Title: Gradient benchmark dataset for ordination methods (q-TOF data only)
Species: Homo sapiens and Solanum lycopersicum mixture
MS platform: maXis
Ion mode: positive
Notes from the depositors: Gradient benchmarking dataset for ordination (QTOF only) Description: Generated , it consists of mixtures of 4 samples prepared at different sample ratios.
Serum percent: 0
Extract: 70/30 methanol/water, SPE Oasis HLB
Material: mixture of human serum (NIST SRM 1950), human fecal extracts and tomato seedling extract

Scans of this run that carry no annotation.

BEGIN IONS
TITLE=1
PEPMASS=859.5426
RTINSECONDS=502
180.064 38
203.183 42
216.108 36
217.081 37
222.149 39
231.123 56
239.092 37
264.093 46
273.216 61
300.014 49
309.263 37
337.097 38
353.196 42
360.906 41
367.189 40
391.238 84
439.162 37
454.217 40
471.343 53
482.133 51
488.377 40
489.294 38
493.228 100
543.254 45
613.284 46
623.061 39
773.477 46
802.469 37
838.591 39
855.460 44
END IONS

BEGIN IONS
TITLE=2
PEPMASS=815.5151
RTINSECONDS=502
173.078 1
183.068 1
184.045 1
211.050 1
215.982 1
219.014 2
260.174 1
292.235 2
295.072 1
308.103 1
319.224 2
321.166 2
326.068 1
331.174 1
331.223 1
347.186 3
348.183 2
367.203 2
381.151 1
391.214 2
391.250 4
407.212 6
421.280 1
423.302 1
430.316 1
435.206 1
447.175 1
447.246 5
449.314 1
461.135 1
485.273 1
516.315 1
521.520 1
552.524 4
563.273 2
815.505 100
END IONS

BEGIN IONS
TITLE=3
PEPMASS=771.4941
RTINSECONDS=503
139.079 25
145.064 25
162.017 29
165.053 24
167.071 25
181.105 21
199.077 26
204.033 31
241.967 20
249.219 21
261.111 21
285.142 25
291.937 22
293.984 22
305.268 27
356.329 23
391.247 100
392.239 23
397.266 99
398.275 62
399.272 22
401.230 31
402.201 22
403.288 22
449.275 23
471.268 25
508.389 21
520.390 37
576.407 24
608.441 24
623.400 39
624.413 32
665.400 22
753.445 22
753.498 25
768.498 27
END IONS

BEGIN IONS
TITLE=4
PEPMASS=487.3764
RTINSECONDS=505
109.103 4
145.096 4
146.021 4
147.116 3
149.091 6
162.092 5
164.033 11
166.051 6
226.081 3
232.026 3
232.060 35
233.062 8
234.059 4
250.068 100
251.070 6
275.013 4
304.256 3
342.199 3
343.310 4
352.228 8
353.221 4
356.109 3
366.164 3
370.226 6
371.244 4
382.193 3
388.240 9
390.238 3
413.225 5
449.255 12
469.272 4
487.371 70
END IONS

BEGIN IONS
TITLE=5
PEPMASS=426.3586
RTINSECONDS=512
83.084 10
85.027 35
97.099 8
113.001 11
121.098 8
131.088 8
134.102 7
144.100 22
145.095 7
149.095 9
149.128 10
151.065 7
157.048 9
165.088 7
184.073 11
198.978 7
201.158 7
211.026 7
221.115 7
238.245 7
240.061 11
241.137 9
247.242 8
269.178 9
297.210 6
309.280 10
313.275 14
317.178 53
318.170 8
318.188 10
322.215 7
324.321 100
325.321 8
335.192 15
367.277 8
410.231 7
END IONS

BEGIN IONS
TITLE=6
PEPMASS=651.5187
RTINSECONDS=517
323.252 12
351.246 100
352.250 22
END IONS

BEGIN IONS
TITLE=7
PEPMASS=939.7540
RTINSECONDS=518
339.216 15
357.227 62
358.228 11
375.237 17
376.244 3
639.480 100
640.484 37
641.486 8
END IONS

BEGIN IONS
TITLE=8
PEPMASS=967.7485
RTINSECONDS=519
339.219 16
340.221 4
357.228 60
358.230 9
375.239 15
639.481 31
640.483 13
667.474 100
668.480 37
669.476 6
END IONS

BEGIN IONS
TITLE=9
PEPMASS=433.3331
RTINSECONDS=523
95.085 4
107.086 4
109.101 4
115.076 3
119.084 4
121.102 4
143.082 3
147.115 9
149.131 6
157.099 7
159.116 5
161.131 90
162.135 13
163.108 3
173.128 4
177.088 7
179.103 8
197.129 5
199.149 5
201.161 5
211.147 3
215.178 3
253.194 26
254.197 5
271.204 27
272.208 6
289.214 100
290.217 23
433.336 4
END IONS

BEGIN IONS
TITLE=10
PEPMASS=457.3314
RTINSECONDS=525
116.985 3
137.060 4
145.101 3
151.114 3
152.105 2
155.009 2
159.040 3
159.115 3
161.127 4
165.088 15
166.098 4
175.114 3
175.150 2
177.098 2
182.003 2
185.086 2
185.996 2
189.165 2
193.157 3
199.054 3
201.993 2
205.022 3
243.011 2
253.187 2
294.059 2
295.194 8
299.095 2
313.274 2
314.270 3
321.270 13
322.276 3
349.185 3
351.195 2
371.205 3
455.329 15
457.325 100
END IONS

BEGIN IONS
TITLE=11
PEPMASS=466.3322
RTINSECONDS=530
155.010 4
165.092 5
294.313 100
295.315 26
312.323 21
313.331 4
392.290 4
466.327 5
END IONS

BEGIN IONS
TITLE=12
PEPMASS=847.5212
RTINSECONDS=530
155.072 4
180.098 4
184.074 5
297.159 4
301.061 4
309.170 4
313.281 4
315.090 3
339.082 3
346.906 3
351.214 4
353.999 3
355.210 3
359.215 3
425.154 4
428.369 3
455.317 4
455.342 7
467.129 4
491.124 3
493.271 3
495.294 3
510.276 3
511.219 3
519.232 4
519.295 7
526.238 4
547.288 3
550.268 3
551.264 4
563.400 4
569.292 10
576.173 3
844.502 4
845.474 4
847.513 100
END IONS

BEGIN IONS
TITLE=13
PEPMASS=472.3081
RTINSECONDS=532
132.043 4
134.059 5
153.041 3
160.039 12
178.049 47
179.055 4
196.059 100
197.062 9
220.060 3
238.069 6
316.300 4
354.238 6
372.251 7
END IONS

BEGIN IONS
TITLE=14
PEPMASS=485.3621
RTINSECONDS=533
98.977 1
106.944 1
116.970 1
137.096 1
144.082 4
145.081 2
147.117 1
156.989 1
160.077 2
163.107 1
170.984 2
182.110 1
186.058 2
187.074 4
190.943 1
203.112 1
205.035 1
223.090 1
227.055 2
231.177 1
234.843 1
296.062 2
300.235 1
321.275 36
322.277 8
323.273 2
333.198 2
355.211 1
375.215 2
381.164 1
392.997 1
395.253 1
445.261 2
474.404 2
483.344 2
485.356 100
END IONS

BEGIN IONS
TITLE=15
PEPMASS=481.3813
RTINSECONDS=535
132.080 7
144.080 100
145.084 12
156.081 7
165.090 3
174.091 9
203.118 12
204.120 3
321.276 3
350.301 4
481.379 4
END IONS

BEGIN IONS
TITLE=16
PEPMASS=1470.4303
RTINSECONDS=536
120.081 27
133.059 23
141.054 11
202.080 20
213.113 10
254.111 16
263.104 19
267.144 17
268.150 10
272.128 13
280.128 100
281.137 20
282.135 10
284.197 10
295.141 14
296.140 10
341.143 18
365.145 12
427.192 18
428.188 11
455.195 16
456.187 10
473.198 18
510.368 14
512.216 20
520.248 10
590.260 18
625.285 11
659.280 12
724.371 10
813.325 12
938.398 13
1051.499 12
1089.512 10
1151.547 11
1301.674 10
END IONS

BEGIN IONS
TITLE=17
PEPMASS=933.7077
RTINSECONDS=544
337.204 7
355.214 37
356.218 7
373.224 13
635.451 100
636.454 37
637.456 8
END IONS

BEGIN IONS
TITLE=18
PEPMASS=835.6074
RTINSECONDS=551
125.020 4
184.077 4
321.272 5
355.209 3
373.234 53
374.235 14
483.342 10
484.348 63
485.357 100
486.363 32
487.367 5
833.492 3
END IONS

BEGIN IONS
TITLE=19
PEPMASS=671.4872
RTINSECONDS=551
125.019 4
321.235 13
355.213 3
373.231 100
374.237 23
END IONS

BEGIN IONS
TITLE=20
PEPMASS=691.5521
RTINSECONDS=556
81.072 4
93.064 4
95.088 7
161.102 4
161.134 4
207.142 6
215.174 3
225.048 4
233.190 5
247.088 4
249.151 4
265.111 3
279.093 5
279.235 4
281.178 7
283.115 4
307.223 5
317.245 6
321.219 3
334.241 4
337.109 6
337.157 4
337.198 5
337.271 13
338.271 6
371.166 4
377.265 100
378.272 24
379.271 7
411.205 4
413.180 10
513.352 14
519.297 14
540.000 4
602.009 4
622.043 8
END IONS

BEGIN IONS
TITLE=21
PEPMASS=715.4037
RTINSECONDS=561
91.039 2
121.103 2
131.083 1
147.115 1
149.129 1
161.132 1
184.075 1
187.144 1
243.085 2
247.130 3
281.095 1
291.231 1
299.112 1
307.232 3
308.234 1
318.175 1
325.110 1
333.238 2
335.223 1
345.204 1
350.187 1
359.243 1
369.120 1
375.185 1
377.207 2
377.264 2
465.208 10
466.198 2
469.290 1
491.260 26
492.262 7
493.265 2
553.334 1
698.442 1
713.358 1
715.400 100
END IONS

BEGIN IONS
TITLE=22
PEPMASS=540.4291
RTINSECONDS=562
102.090 6
123.114 15
145.100 4
184.075 6
283.262 44
284.265 6
300.291 4
340.266 4
340.319 100
341.321 22
366.333 8
END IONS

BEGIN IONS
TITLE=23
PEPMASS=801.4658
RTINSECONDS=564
105.071 7
135.122 6
137.131 6
149.127 4
165.090 5
191.181 5
259.232 8
277.248 9
278.253 7
278.961 4
296.130 5
303.093 5
311.152 5
333.198 5
334.210 6
349.182 10
350.172 6
351.160 5
377.262 18
393.190 6
405.205 4
409.199 6
411.202 100
412.207 11
413.198 30
414.201 6
431.355 6
435.249 5
445.178 9
447.179 13
447.235 5
448.178 7
449.175 9
491.256 9
745.400 6
801.473 43
END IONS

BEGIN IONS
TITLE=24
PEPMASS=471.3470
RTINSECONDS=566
80.049 1
119.081 1
152.070 1
165.093 1
165.979 1
166.047 1
173.057 1
178.047 1
183.060 1
191.054 1
195.065 1
196.057 2
201.158 1
203.111 1
205.107 1
213.087 2
232.955 1
245.201 1
255.213 1
260.053 1
261.097 1
280.050 1
283.000 1
301.700 1
321.273 11
322.278 2
323.278 1
341.292 1
345.068 1
356.335 1
454.421 1
455.393 1
469.328 2
471.341 100
END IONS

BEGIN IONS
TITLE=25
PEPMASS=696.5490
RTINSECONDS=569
189.121 19
198.127 26
358.262 88
358.763 42
359.265 11
361.269 100
362.273 10
377.235 8
END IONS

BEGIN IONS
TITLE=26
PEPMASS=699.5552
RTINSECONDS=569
189.121 7
198.127 10
358.262 29
358.763 16
359.265 6
361.269 100
362.273 22
END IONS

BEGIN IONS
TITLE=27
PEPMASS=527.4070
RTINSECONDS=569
98.975 24
109.098 3
116.985 8
121.099 3
134.995 5
168.117 3
189.121 100
198.127 79
207.130 3
321.281 6
335.224 8
358.263 39
358.761 17
359.267 5
377.235 42
378.237 8
END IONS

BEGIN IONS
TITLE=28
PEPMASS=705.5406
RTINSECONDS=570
109.101 5
121.100 3
189.121 33
198.127 30
241.036 4
245.031 3
245.226 3
263.238 6
297.098 4
303.265 3
321.276 21
322.280 5
358.261 100
358.763 49
359.265 12
361.267 7
362.274 7
363.278 6
365.251 4
366.258 7
367.248 15
367.279 29
368.245 4
368.284 8
377.233 19
378.235 4
393.205 19
394.212 7
395.207 20
396.215 5
397.208 6
END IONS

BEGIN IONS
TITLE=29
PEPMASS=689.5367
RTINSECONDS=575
91.053 5
105.073 4
107.085 5
111.043 4
117.068 4
119.082 6
123.043 5
131.084 6
133.099 20
135.115 7
161.092 4
161.134 4
179.102 8
217.157 4
243.145 4
249.212 4
253.099 4
253.145 20
255.106 4
261.219 11
270.083 4
271.094 4
317.201 4
333.242 7
335.254 44
336.256 12
337.103 4
361.282 4
370.289 5
377.265 100
378.270 18
379.263 5
501.246 4
513.355 15
563.297 4
602.025 7
END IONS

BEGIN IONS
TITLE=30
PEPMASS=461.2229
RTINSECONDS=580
95.086 4
107.087 5
122.106 4
123.119 4
135.070 4
137.099 4
149.090 4
151.084 4
164.080 7
165.089 100
166.093 6
184.991 4
189.002 11
199.036 4
199.069 4
201.018 4
203.023 4
203.108 9
205.121 8
206.123 4
217.031 5
217.123 4
230.995 4
236.877 4
249.188 4
263.058 7
275.180 4
279.063 5
280.052 5
283.041 4
307.128 4
312.149 4
327.160 7
337.265 7
403.284 6
444.370 5
END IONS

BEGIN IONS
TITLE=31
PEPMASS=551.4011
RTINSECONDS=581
95.084 4
107.088 3
121.098 3
123.122 4
131.001 16
149.010 19
149.131 5
163.144 5
167.022 15
175.147 5
197.121 16
206.126 5
223.046 4
224.093 3
233.061 3
245.225 5
263.233 22
319.194 44
320.196 6
335.164 11
337.202 100
337.272 8
338.206 15
338.273 4
339.221 5
355.205 6
356.226 3
360.220 4
363.217 3
369.338 8
374.258 20
374.756 6
375.271 4
393.228 8
394.237 3
535.316 7
END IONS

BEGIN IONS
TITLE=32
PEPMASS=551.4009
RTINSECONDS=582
95.083 4
131.001 24
133.101 5
135.118 5
149.012 27
161.136 3
167.023 14
175.144 5
197.118 26
206.120 4
223.049 8
245.226 7
263.234 13
319.193 35
320.195 10
335.166 4
337.204 100
337.272 11
338.209 26
339.209 3
355.219 6
374.257 15
374.758 11
393.229 10
END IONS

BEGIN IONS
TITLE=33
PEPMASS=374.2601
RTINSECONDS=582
95.086 10
98.974 6
105.067 4
107.083 6
109.100 8
112.992 5
119.087 4
121.100 6
123.116 3
131.001 23
133.098 6
135.116 3
149.012 22
163.147 4
167.023 17
175.152 4
197.120 3
223.050 3
245.225 5
263.234 10
319.194 38
320.195 8
337.204 100
338.208 22
339.206 4
341.196 5
355.213 9
END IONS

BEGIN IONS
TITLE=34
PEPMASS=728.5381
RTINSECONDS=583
197.119 15
243.142 7
263.236 4
319.193 5
337.205 17
337.273 3
338.209 3
374.257 56
374.758 28
375.254 14
376.252 4
377.265 100
378.268 11
393.229 6
END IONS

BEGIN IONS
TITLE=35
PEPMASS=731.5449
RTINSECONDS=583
197.119 4
337.203 8
374.256 11
374.758 6
375.252 6
377.264 100
378.268 25
END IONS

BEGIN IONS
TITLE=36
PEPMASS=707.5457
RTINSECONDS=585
184.074 5
353.266 59
354.266 12
375.249 100
376.252 26
377.212 4
377.265 89
378.274 17
622.027 3
END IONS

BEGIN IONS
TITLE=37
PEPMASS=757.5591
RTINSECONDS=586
145.104 4
157.104 3
159.114 3
184.070 16
209.053 3
307.225 4
335.170 4
349.203 3
369.242 3
373.209 3
375.173 4
375.247 99
376.254 25
377.164 3
377.265 33
378.267 10
393.302 3
400.277 3
403.219 3
403.281 100
404.282 21
405.284 5
407.277 4
471.347 3
581.410 3
END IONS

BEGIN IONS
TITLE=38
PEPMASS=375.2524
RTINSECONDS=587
95.087 6
116.984 5
125.020 6
136.085 5
145.000 6
160.971 4
164.982 5
165.969 4
170.992 6
176.971 4
177.008 5
185.011 4
187.022 4
191.004 8
199.043 5
201.000 5
201.987 5
203.018 6
211.004 5
213.025 6
219.023 5
241.068 5
250.965 4
281.086 5
285.102 4
297.070 4
299.155 4
303.122 5
317.137 5
317.176 17
335.192 14
337.199 6
341.170 4
343.194 5
363.271 4
375.251 100
END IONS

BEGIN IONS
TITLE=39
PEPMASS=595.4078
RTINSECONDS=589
279.233 3
297.205 4
317.178 100
318.181 20
335.188 63
336.192 13
339.288 4
358.208 4
END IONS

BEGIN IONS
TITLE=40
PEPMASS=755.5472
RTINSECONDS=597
184.072 3
374.304 15
375.250 100
375.302 6
376.250 24
377.257 3
399.250 5
400.250 3
401.263 11
402.270 4
403.279 53
404.285 13
END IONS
